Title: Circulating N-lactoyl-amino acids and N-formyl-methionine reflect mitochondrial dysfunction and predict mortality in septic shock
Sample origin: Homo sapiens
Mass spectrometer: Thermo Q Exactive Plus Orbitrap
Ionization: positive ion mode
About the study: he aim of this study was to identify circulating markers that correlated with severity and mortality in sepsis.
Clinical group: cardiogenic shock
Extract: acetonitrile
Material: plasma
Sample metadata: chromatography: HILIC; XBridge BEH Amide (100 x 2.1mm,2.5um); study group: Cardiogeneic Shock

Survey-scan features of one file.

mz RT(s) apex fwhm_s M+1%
810.600 90 8.8e7 8 49
780.554 90 1.7e7 7 51
87.062 90 8.0e6 6 -
768.590 90 8.0e6 7 49
796.585 90 6.5e6 8 51
298.086 90 1.6e6 6 -
756.554 92 8.0e6 7 48
84.507 92 3.0e6 3 -
764.523 92 2.7e6 7 41
87.174 92 2.6e6 7 -
152.071 92 2.0e6 7 -
742.574 92 1.4e6 8 42
84.619 92 1.3e6 5 -
394.222 92 1.3e6 6 -
758.570 94 1.8e8 8 47
296.070 94 1.5e8 6 12
786.600 94 3.9e7 8 48
84.284 94 1.1e7 7 -
732.554 94 7.3e6 7 44
772.585 94 3.4e6 8 52
768.553 94 2.7e6 8 54
744.590 94 1.6e6 8 49
730.539 94 1.5e6 7 59
740.523 94 1.5e6 7 43
766.537 94 1.4e6 7 42
760.584 95 9.2e7 7 42
185.082 95 1.4e7 5 8
258.091 95 4.8e6 5 -
84.508 95 4.3e6 5 -
734.568 95 3.5e6 7 38
744.554 95 2.5e6 7 38
746.568 95 2.0e6 8 41
84.619 95 1.9e6 5 -
774.599 95 1.5e6 8 35
706.538 95 1.3e6 6 45
746.605 95 1.2e6 9 43
300.101 96 1.1e7 5 11
382.132 96 5.6e6 5 21
409.179 96 1.8e6 5 -
370.087 96 1.6e6 5 -
